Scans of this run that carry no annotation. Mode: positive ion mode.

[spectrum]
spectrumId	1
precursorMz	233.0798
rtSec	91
mass  rel. int.
105.0416  7
151.9908  5
156.9887  5
158.9232  8
168.9273  4
168.9491  7
179.0074  10
181.0373  4
195.0105  5
197.0085  8
209.0639  15
215.0199  8
217.1081  7
217.9657  5
218.0664  13
233.0764  100

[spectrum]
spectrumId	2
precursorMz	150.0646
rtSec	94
mass  rel. int.
77.0388  24
88.0474  11
100.0303  17
105.0327  43
105.0647  9
129.0712  15
132.0080  17
150.0644  100

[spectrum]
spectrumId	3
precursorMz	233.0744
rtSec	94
mass  rel. int.
82.0172  6
105.0351  30
118.9523  4
197.0170  6
206.9447  8
209.9819  4
210.0597  6
210.9336  6
215.0231  33
217.1067  8
218.0202  7
218.0759  7
224.0569  5
233.0783  100

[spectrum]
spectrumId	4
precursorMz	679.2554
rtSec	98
mass  rel. int.
106.0345  4
241.0343  8
243.1018  10
337.1038  100
338.1019  17
339.1177  4
347.0375  6
364.1595  4
365.0389  4
365.1342  100
366.0068  5
366.1408  17
367.1466  7
371.8209  6
391.0687  5
408.9289  6
430.8108  3
433.7824  6
434.8979  3
437.8311  5
482.8505  3
484.9159  6
496.0267  5
544.5077  6
563.0197  4
575.7567  4
614.5779  5
617.0480  6
627.0270  5
627.4583  5
637.5308  6
641.3843  4
648.5985  5

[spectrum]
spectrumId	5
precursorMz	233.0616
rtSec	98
mass  rel. int.
105.0341  100
160.9916  22
163.0001  14
179.0005  20
186.8968  20
197.0123  37
206.1340  33
207.0539  13
208.9409  27
215.0330  38

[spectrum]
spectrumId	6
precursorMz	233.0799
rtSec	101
mass  rel. int.
105.0350  33
133.9670  2
136.9313  4
178.9978  3
195.0168  2
197.0101  9
203.0068  3
209.0648  14
217.1117  3
218.0258  3
218.0705  15
219.0197  2
226.9598  3
233.0782  100

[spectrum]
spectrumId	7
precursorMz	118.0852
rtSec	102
mass  rel. int.
117.9551  8
118.0865  100

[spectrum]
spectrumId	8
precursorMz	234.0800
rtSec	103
mass  rel. int.
78.0389  30
105.0305  34
163.0278  34
179.0010  37
186.9397  25
193.1044  25
201.9295  37
214.9344  30
216.0247  94
225.0627  36
234.0807  100

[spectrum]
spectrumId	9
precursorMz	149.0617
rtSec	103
mass  rel. int.
95.0488  1
103.0526  2
105.0332  26
105.9608  2
130.0060  1
149.0601  100

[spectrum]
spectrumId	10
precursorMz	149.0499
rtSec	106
mass  rel. int.
80.9915  5
84.9559  5
97.9852  4
105.0064  8
105.0332  100
106.0383  7
122.0206  14
130.0073  5
131.9275  5
131.9967  9
145.0804  9

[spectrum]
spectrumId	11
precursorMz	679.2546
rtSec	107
mass  rel. int.
180.0142  5
186.9331  5
253.8907  4
286.7713  3
320.8396  4
337.0310  3
337.1058  63
338.1033  7
340.7384  2
365.0972  10
365.1371  100
366.1390  34
366.4309  2
366.8831  4
368.7955  3
391.0763  3
430.0183  4
443.9135  3
464.9613  3
465.4799  3
467.0125  3
504.7845  3
522.5196  4
528.0120  6
549.0500  6
573.0790  3
582.8359  4
595.0103  3
595.9907  3
596.6456  4
604.1600  3
624.6025  3
657.9070  4

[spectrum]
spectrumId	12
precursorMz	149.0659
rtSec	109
mass  rel. int.
97.0022  18
99.0053  8
105.0334  100
106.0446  11
121.0636  8
132.0065  10

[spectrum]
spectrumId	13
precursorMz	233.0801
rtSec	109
mass  rel. int.
105.0354  21
179.0039  4
180.9965  5
193.9915  5
197.0204  5
209.0675  13
210.9351  4
215.0194  18
218.0706  9
233.0773  100

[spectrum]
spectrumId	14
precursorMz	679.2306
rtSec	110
mass  rel. int.
145.0637  3
207.8530  4
244.1054  2
328.8261  4
337.1053  45
338.1097  10
345.2279  2
365.0424  2
365.1364  100
365.3998  2
366.1362  17
367.1428  8
388.8976  4
409.0590  2
418.9419  2
423.2569  3
433.4300  4
442.2553  2
468.8426  2
470.7902  3
516.5811  6
547.4324  3
585.6998  2
597.9541  2
599.2363  3
628.9617  2
630.9149  2
670.9294  2

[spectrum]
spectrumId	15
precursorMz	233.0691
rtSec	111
mass  rel. int.
105.0305  86
148.9372  36
149.0757  27
163.0620  22
163.0793  23
167.0358  20
169.9568  23
197.0186  44
198.0149  19
200.0582  30
200.2038  26
201.9256  23
201.9944  18
209.0648  100
215.0244  100
216.0283  30
218.0550  32
219.0219  21
219.0633  22
229.0429  24

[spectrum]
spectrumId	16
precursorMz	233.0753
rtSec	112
mass  rel. int.
105.0365  13
123.0477  6
158.9306  11
160.9879  6
176.0102  5
186.9982  8
195.0143  7
197.0160  10
199.0043  7
209.0625  25
215.0234  30
218.0665  6
227.9796  7
228.9547  6
233.0779  100

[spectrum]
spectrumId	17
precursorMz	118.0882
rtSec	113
mass  rel. int.
76.9336  11
97.0082  10
100.0254  10
118.0868  100

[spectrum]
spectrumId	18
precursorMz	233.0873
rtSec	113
mass  rel. int.
105.0322  100
156.0118  27
160.9940  22
163.0045  23
188.9256  33
191.0258  31
191.0561  30
197.0115  24
201.8410  33
209.0658  62
209.9378  22
213.9215  20
215.0293  42

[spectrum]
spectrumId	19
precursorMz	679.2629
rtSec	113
mass  rel. int.
144.0581  3
282.7913  4
308.9493  2
337.0593  2
337.1044  56
338.1073  9
338.9289  2
362.9847  3
363.8476  2
365.1366  100
365.7208  2
366.1416  23
367.1370  9
399.1181  3
434.0552  3
452.8823  3
484.7812  3
486.7332  3
486.8714  3
509.4651  3
512.1523  3
520.9076  3
527.9364  2
531.4106  6
564.4880  2
565.5825  3
566.2580  4
591.0958  3
599.5058  3
601.9103  3
610.6971  2
614.8925  3
641.0760  2
676.8707  3

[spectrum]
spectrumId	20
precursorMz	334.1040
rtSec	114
mass  rel. int.
89.0536  4
105.0341  23
115.9762  4
146.9981  3
149.0319  6
149.0598  100
150.0669  12
151.0979  5
165.9551  4
190.0757  5
193.0866  5
206.9207  6
215.0264  6
215.9637  4
220.0128  6
223.0276  3
250.0448  4
250.9406  4
261.1398  5
268.8844  4
294.9822  3
299.9864  6
302.8162  6
307.1563  6
313.9028  4
325.3677  5

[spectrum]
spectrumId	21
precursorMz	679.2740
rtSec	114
mass  rel. int.
197.0107  2
260.0832  4
336.7690  4
337.1025  57
338.1029  13
344.7882  3
354.8593  2
364.2237  2
365.1353  100
365.1840  3
366.0188  3
366.1425  19
366.8584  2
367.1416  2
377.2083  3
386.9850  4
400.8112  3
401.9220  3
409.0889  3
446.3017  3
449.8040  2
462.0858  2
463.9866  5
490.8263  2
494.7599  2
495.0427  3
517.9750  3
542.2267  4
542.6604  2
569.8005  2
570.4604  2
583.0442  2
633.9579  5
656.6953  2
658.6727  2
667.9770  2

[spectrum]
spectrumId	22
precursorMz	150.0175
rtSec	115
mass  rel. int.
99.0030  11
105.0342  100
106.0362  16
120.0409  12
131.9269  10
132.0018  9

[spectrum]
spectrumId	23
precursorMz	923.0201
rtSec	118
mass  rel. int.
175.9888  6
212.9144  6
229.9240  5
245.9366  9
246.9186  7
247.9339  22
248.9233  6
249.9265  5
250.9120  9
259.9276  4
265.9373  3
319.9299  7
321.9318  17
339.9439  6
341.9315  7
413.9294  4
431.9380  5
433.9409  13
451.9576  7
453.9531  15
543.9618  6
545.9462  11
554.0255  3
565.9628  16
566.9460  4
655.9695  4
657.9731  4
675.9821  7
677.9736  19
678.9544  5
678.9960  3
789.9868  72
790.9865  9
792.0020  4
807.9932  5
923.0125  100

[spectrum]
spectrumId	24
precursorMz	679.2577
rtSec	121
mass  rel. int.
149.0541  4
165.0937  5
197.0092  3
243.1053  5
267.8556  3
303.0487  3
336.1792  3
337.1046  54
338.1114  18
346.2193  4
364.3365  3
365.1384  100
365.4318  7
366.1406  27
367.1464  4
376.8449  3
379.0692  4
412.9431  3
419.8918  5
456.8181  4
470.2643  4
540.1636  4
551.6146  5
562.6132  5
563.0034  3
598.8503  3
617.5101  3
644.0099  3
649.0116  3
650.6860  5
651.3023  3
652.0541  4
654.9953  3
657.2512  3
658.7275  7
663.8171  4

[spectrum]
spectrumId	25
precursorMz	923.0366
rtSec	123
mass  rel. int.
185.9472  6
212.9097  6
230.9295  5
236.9613  5
245.9357  10
247.9319  26
248.9185  10
250.9130  17
256.9692  6
268.9195  8
319.9326  15
321.9308  15
339.9332  5
341.9353  9
360.9324  7
413.9396  5
433.9322  11
451.9579  12
453.9497  21
454.9263  10
543.9659  5
545.9583  8
563.9714  5
565.9624  37
566.9553  14
593.9391  5
657.9723  13
675.9667  7
676.9662  5
677.8595  6
677.9791  61
678.9767  11
770.0037  5
789.9947  100
790.9901  16
921.1526  6

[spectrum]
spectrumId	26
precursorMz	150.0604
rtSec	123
mass  rel. int.
105.0074  11
105.0340  100
106.0387  11
122.0182  22
132.0048  23
145.0089  8
146.0264  10
150.0621  60

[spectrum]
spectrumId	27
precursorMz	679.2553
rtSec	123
mass  rel. int.
204.0876  4
243.1005  4
277.0809  4
292.9176  4
320.8626  5
327.0005  4
337.1024  100
338.1125  11
341.9073  4
349.0284  4
361.0760  6
361.1165  4
364.8375  6
365.1393  98
366.1404  51
383.8867  6
384.0440  4
399.0366  3
419.1072  4
433.9170  4
436.9578  4
440.6729  4
494.7300  3
504.4688  6
518.1381  7
534.4826  5
538.9408  5
569.8761  6
583.9523  3
587.8500  5
604.6537  3
636.7130  4
638.3512  5
642.9183  4
644.8347  4
677.2823  3

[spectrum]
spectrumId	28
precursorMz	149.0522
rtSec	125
mass  rel. int.
84.9604  13
105.0341  100
106.0351  8
121.0763  7

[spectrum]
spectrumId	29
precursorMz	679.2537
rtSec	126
mass  rel. int.
105.0354  9
218.0777  4
243.0910  2
259.1644  4
336.9901  5
337.0676  2
337.1068  76
338.1100  22
338.2800  2
348.0243  2
351.9292  3
365.1360  100
366.1422  33
367.1407  3
372.9501  3
410.0538  5
415.0620  3
419.8849  2
446.8079  2
461.7999  2
505.2911  2
524.1848  3
541.3732  3
542.7956  2
554.3719  3
577.9629  2
580.9262  3
581.0285  2
584.5226  2
604.7474  2
610.6410  2
617.9172  4
622.8070  4
627.0361  3
633.0608  2
637.0196  4

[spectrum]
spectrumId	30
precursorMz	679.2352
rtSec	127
mass  rel. int.
140.9911  4
149.0596  3
296.8899  3
308.8557  3
309.8319  3
330.9316  2
337.0527  5
337.1013  46
338.1073  10
339.0287  4
344.8579  4
354.0429  5
358.8369  3
365.0284  3
365.1361  100
366.0836  3
366.1414  24
366.2105  3
366.3061  4
367.0803  4
368.9106  3
371.0756  2
394.9368  3
414.8779  4
441.8516  4
485.4145  3
486.0774  5
525.0326  4
553.2574  3
553.8891  3
606.9023  3
625.0824  3
637.5349  3
640.5385  5
642.1914  4
668.8453  3

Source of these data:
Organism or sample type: Homo sapiens
Mass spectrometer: maXis
Run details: material: feces
Dataset: Danone fermentation study
Tags: fecal, fermentation, fermented foods
